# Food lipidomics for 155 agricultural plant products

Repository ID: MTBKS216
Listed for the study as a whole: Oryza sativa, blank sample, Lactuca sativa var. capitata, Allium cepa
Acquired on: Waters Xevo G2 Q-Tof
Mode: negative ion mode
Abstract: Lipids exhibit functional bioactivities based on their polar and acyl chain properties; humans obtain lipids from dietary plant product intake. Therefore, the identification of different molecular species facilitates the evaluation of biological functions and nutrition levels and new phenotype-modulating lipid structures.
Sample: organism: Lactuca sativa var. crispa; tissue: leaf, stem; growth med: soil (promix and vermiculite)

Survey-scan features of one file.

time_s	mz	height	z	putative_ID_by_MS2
322	843.596	1.2e3	-
322	701.610	1.0e3	-
323	814.586	1.8e3	1
323	690.581	4.1e3	1
323	180.839	1.7e3	-
323	743.613	9.7e2	1
323	716.594	9.3e2	-
323	158.975	8.7e2	-
323	1014.558	8.1e2	1
324	717.600	3.8e3	1
324	869.600	9.2e2	-
324	718.597	2.4e3	1
324	862.660	1.4e3	-
324	872.677	1.4e3	1
324	672.569	3.1e3	1
324	693.453	7.9e2	1
324	700.600	3.0e3	-
324	842.594	1.7e3	-
324	671.465	1.2e3	-
325	699.590	3.5e3	-
325	840.590	9.9e2	-
325	755.604	8.7e2	-
325	726.615	7.4e2	-
325	178.841	2.9e3	-
325	176.843	1.8e3	-
325	674.572	1.2e3	1
325	702.581	5.4e3	1
325	796.579	1.8e3	1
325	729.600	5.0e3	1
325	826.583	2.3e3	1
325	100.933	8.2e2	-
326	682.600	4.5e3	1
326	712.609	3.3e3	1
326	666.604	1.7e3	-
326	695.465	1.5e3	-
326	693.438	9.7e2	-
326	879.625	7.4e2	-
326	795.594	1.1e3	-
326	708.615	8.3e2	-
326	811.623	1.7e3	-
327	868.614	8.5e2	-
327	764.574	8.2e2	-
327	109.040	9.0e2	-
328	765.620	1.7e3	1
328	812.626	1.2e3	-
328	666.609	1.1e3	-
328	695.458	7.8e2	-
329	622.470	1.0e3	-
329	559.472	1.0e4	1	C36H63O4-
329	867.634	1.3e3	-
329	998.554	1.2e3	-
329	868.630	1.2e3	-
329	894.662	1.0e3	-
329	856.689	9.8e2	-
330	892.664	1.2e3	-
330	902.697	1.2e3	1
330	1071.712	9.4e2	-
331	879.635	2.3e3	1
331	824.614	2.2e3	1
332	798.601	6.5e3	1	PE 40:2, C45H86NO8P [M-H]-
333	937.534	3.4e4	1
333	976.556	1.2e3	1
333	951.536	1.1e3	-
333	1052.515	1.1e3	1
334	954.529	1.3e3	1
334	927.506	8.9e2	-
334	872.684	1.3e3	-
334	975.567	1.2e3	-
334	928.507	9.3e2	1
336	684.614	1.8e3	1
337	695.466	1.1e3	-
338	561.490	2.2e3	1
338	701.608	7.7e2	1
338	109.041	8.1e2	-
338	871.625	1.3e3	-
339	881.651	8.1e3	1
340	696.612	1.3e3	1
340	769.640	8.4e2	-
342	726.625	3.1e4	1	C43H84NO7-
342	680.621	1.7e4	1	C42H83NO5 [M-H]-
342	716.596	8.6e3	1	C42H83NO5 [M+Cl]-
342	743.618	8.0e3	1
342	840.602	4.5e3	1
342	764.654	1.9e3	-
342	765.648	1.9e3	1
343	778.587	2.2e3	-
343	797.606	2.1e3	-
343	178.842	1.9e3	-
345	916.711	4.6e3	1
345	933.696	1.4e3	-
345	573.491	8.0e2	-
345	423.420	6.5e3	1
345	824.617	3.1e3	-
345	968.676	1.0e3	1
346	906.680	2.4e3	1
347	825.619	1.5e3	1
347	671.470	1.1e3	-
347	1073.735	4.3e3	1
347	1063.711	1.0e3	1
347	886.655	1.1e3	-
347	813.614	8.0e2	1
348	869.648	3.0e3	-
348	870.657	3.0e3	-
348	870.644	3.5e3	1
348	812.621	1.7e3	-
349	1080.743	1.3e3	-
350	881.650	5.9e3	1
350	1079.740	1.2e3	-
351	871.630	1.6e3	1
351	719.610	2.1e3	-
351	842.612	2.6e3	-
351	858.652	1.6e3	-
352	718.613	4.5e3	1
352	745.630	3.0e3	1
352	698.627	9.6e2	-
352	547.473	7.8e2	-
352	728.641	6.6e3	1	C43H86NO7-
352	682.635	2.9e3	1
352	857.653	2.3e3	-
352	843.621	1.5e3	-
352	683.633	1.4e3	-
353	895.666	1.7e3	1
353	780.606	1.3e3	-
353	767.664	7.4e2	-
354	109.041	7.8e2	-
354	762.599	7.8e2	-
355	824.602	1.6e3	1
355	701.605	1.3e3	-
355	871.639	8.4e2	-
355	912.665	7.6e2	-
355	727.620	2.3e3	-
355	702.599	9.7e2	-
356	710.630	9.7e3	1	C43H84NO6-
356	740.645	1.9e3	1
356	730.615	1.7e3	1
356	694.636	1.1e3	-
356	700.601	2.1e3	-
356	757.634	1.1e3	1
357	883.666	1.3e4	1
357	1027.743	1.6e3	1
359	873.640	1.8e3	1
359	870.629	8.0e2	-
360	909.684	7.6e2	1
360	900.663	7.4e2	-
360	587.505	1.1e4	1	C38H67O4-
360	845.652	2.3e3	1
361	176.845	7.9e2	-
362	826.632	1.0e4	1	PE 42:2, C47H90NO8P [M-H]-
362	857.651	3.4e3	1
363	847.635	8.0e2	-
364	695.459	7.7e2	-
365	869.558	7.9e3	1
366	871.656	1.3e3	-
367	702.611	1.1e3	-
367	712.646	2.9e3	1
368	729.635	8.8e2	1
368	1081.760	7.9e2	-
368	765.613	7.7e2	-
369	589.520	1.7e3	-
369	764.614	8.5e2	-
369	1003.745	1.6e3	1
369	849.641	1.2e3	-
369	872.664	7.8e2	-
370	764.607	1.2e3	-
370	771.645	2.2e3	1
370	868.632	1.3e3	-
371	744.628	2.9e3	1
371	708.647	2.3e3	-
371	806.612	9.0e2	-
371	859.664	8.9e3	1
371	754.655	4.4e3	1
371	724.643	1.4e3	1
371	178.842	1.2e3	-
372	587.504	1.2e3	-
373	1031.772	1.1e3	-
373	869.625	7.6e2	-
374	871.655	1.2e3	-
374	1029.757	4.0e3	1
374	914.684	2.4e3	-
374	695.466	1.1e3	-
375	178.843	9.8e2	-
376	885.680	2.8e3	1
376	869.566	8.8e2	-
377	840.645	1.6e3	-
377	1055.762	8.3e2	-
378	869.563	8.9e2	1
379	914.684	2.2e3	1
379	870.618	1.2e3	-
379	451.451	3.2e3	1
379	1057.750	8.6e2	1
379	693.450	8.5e2	-
380	871.648	1.2e3	-
380	176.844	9.6e2	-
381	756.671	1.1e3	-
381	746.643	1.1e3	1
381	885.693	1.0e3	-
381	773.666	7.7e2	-
383	671.462	1.3e3	-
384	575.512	9.3e2	-
384	1005.759	8.8e3	1
384	738.661	1.1e3	-
385	1103.720	1.2e3	-
386	575.503	7.5e2	1
387	1104.732	7.6e2	-
387	914.675	9.7e2	-
387	697.477	7.4e2	-
388	1031.776	2.3e3	1
389	914.688	9.9e2	-
390	615.538	1.6e3	-
392	845.698	1.1e3	-
392	854.662	1.5e3	1
392	845.706	1.2e3	1
392	672.465	8.2e2	-
393	180.841	8.6e2	-
394	653.574	1.6e3	1
394	158.975	7.6e2	-
394	545.494	2.1e3	-
394	937.545	7.6e2	1
395	546.499	8.8e2	-
396	870.599	7.9e2	-
396	178.842	1.6e3	-
396	627.558	8.3e2	-
397	740.674	8.9e2	1
398	696.465	7.7e2	-
398	888.702	1.1e3	-
398	617.547	9.3e2	-
399	887.701	2.1e3	-
399	1443.909	1.5e3	-
399	180.839	9.1e2	-
401	533.489	1.0e3	1
403	1443.929	9.3e2	-
403	158.977	7.4e2	-
403	695.464	1.4e3	-
403	533.495	1.1e3	1
404	1444.934	8.9e2	-
408	109.041	9.1e2	-
408	672.473	7.6e2	-
409	1034.793	1.2e3	-
409	1033.790	1.9e3	-
409	693.449	1.1e3	-
411	479.484	2.8e3	1
412	480.487	9.2e2	-
413	863.622	1.9e3	1
413	1445.951	1.3e3	-
414	862.616	3.4e3	-
414	693.446	1.1e3	-
414	696.471	8.1e2	-
416	1446.949	9.0e2	-
416	176.844	1.1e3	-
417	100.933	1.1e3	-
418	1445.943	1.2e3	-
420	682.606	1.1e3	-
421	178.842	1.5e3	-
421	1445.958	1.1e3	1
423	681.603	2.2e3	-
424	573.520	1.2e3	-
424	1447.965	9.3e2	-
424	671.573	7.4e2	-
425	573.527	1.2e3	-
426	655.587	2.5e3	1
426	669.450	8.3e2	-
426	645.559	9.8e2	-
427	693.450	1.4e3	-
427	1447.953	7.6e2	-
429	109.041	1.0e3	-
429	1448.951	7.8e2	-
432	669.451	7.8e2	-
433	561.528	1.4e3	-
436	693.449	1.4e3	-
437	695.465	1.7e3	1
438	1447.952	9.2e2	-
438	533.530	1.7e3	1
440	176.844	1.2e3	-
440	158.976	8.4e2	-
440	507.516	1.1e3	1
441	176.842	1.2e3	-
441	845.701	8.2e2	1
441	672.470	7.9e2	-
442	109.041	1.1e3	-
442	158.975	7.6e2	-
443	693.451	1.1e3	-
443	671.466	1.8e3	-
445	697.467	8.0e2	-
445	561.526	7.5e2	-
449	627.575	9.9e2	1
449	955.763	9.0e2	1
449	710.639	8.6e2	1
449	178.845	1.3e3	-
450	709.632	1.3e3	-
452	601.558	8.2e2	-
452	943.763	1.2e3	-
453	176.844	1.1e3	-
453	100.934	7.8e2	-
453	944.766	9.9e2	-
453	969.767	7.9e2	-
454	684.622	8.9e2	-
454	1089.854	7.7e2	1
455	683.621	2.2e3	-
457	158.976	7.8e2	-
457	180.840	7.4e2	-
457	669.449	8.3e2	-
457	695.466	1.7e3	-
458	109.040	1.0e3	-
458	693.450	1.3e3	1
460	697.477	7.6e2	-
461	669.447	9.0e2	-
466	109.041	1.1e3	-
468	561.561	3.3e3	1
469	180.840	8.3e2	-
470	749.619	3.6e3	1
470	178.843	1.5e3	-
470	535.543	7.9e2	1
471	748.616	6.7e3	-
471	696.474	1.1e3	1
471	535.548	9.4e2	1
473	176.844	1.0e3	-
473	655.603	1.4e3	1
473	672.467	1.3e3	-
474	100.934	8.2e2	-
478	971.792	1.7e3	1
480	696.466	9.4e2	-
480	693.447	1.2e3	-
486	693.459	7.8e2	-
491	671.468	1.7e3	-
492	180.840	7.4e2	-
493	672.472	9.5e2	-
494	695.467	1.7e3	-
494	158.976	9.7e2	-
496	100.935	1.2e3	-
496	589.594	2.0e3	1
499	180.842	7.4e2	-
500	180.841	8.6e2	-
500	178.843	1.9e3	-
500	671.465	1.5e3	1
501	697.485	7.8e2	-
502	176.845	1.1e3	-
504	696.468	8.0e2	-
504	671.465	1.7e3	-
507	176.844	1.1e3	-
507	180.841	8.6e2	-
509	100.932	1.0e3	-
511	697.473	7.9e2	-
513	180.839	8.1e2	-
514	695.464	1.6e3	-
514	672.471	9.5e2	-
515	693.447	1.3e3	-
517	693.456	7.6e2	-
518	669.448	7.3e2	1
519	100.934	9.1e2	-
520	180.841	8.5e2	-
521	696.468	7.6e2	-
524	109.041	8.7e2	-
528	180.841	8.4e2	-
529	180.837	8.5e2	-
529	178.840	1.4e3	-
531	176.844	1.1e3	-
532	158.976	7.8e2	-
535	695.460	1.3e3	-
537	142.881	9.5e2	-
537	180.840	7.3e2	-
538	672.471	8.4e2	-
539	176.844	1.0e3	-
540	693.448	1.0e3	-
541	669.452	7.5e2	1
545	695.465	1.5e3	1
546	100.934	8.1e2	-
547	671.465	1.7e3	-
548	694.454	8.1e2	-
551	176.845	1.0e3	-
552	178.843	2.0e3	-
555	693.453	9.5e2	-
555	176.845	1.2e3	-
555	974.802	8.9e2	-
557	176.842	8.1e2	-
560	693.448	1.3e3	-
565	100.934	8.0e2	-
568	180.841	1.0e3	-
569	671.464	1.5e3	-
571	671.466	1.7e3	-
574	695.469	1.5e3	-
578	693.454	1.0e3	-
578	180.839	7.4e2	-
579	109.040	8.8e2	-
581	1002.834	7.8e2	-
583	1002.842	7.6e2	-
584	176.847	1.2e3	-
584	672.472	7.4e2	-
585	180.840	7.4e2	-
589	671.472	1.3e3	-
597	693.452	9.2e2	-
597	671.466	1.6e3	-
599	176.844	1.4e3	-
599	672.472	8.0e2	-
605	109.041	7.9e2	-
611	671.467	1.7e3	-
611	693.453	1.1e3	-
613	176.845	1.2e3	-
621	672.472	7.6e2	-
623	696.474	8.4e2	-
629	176.842	1.2e3	-
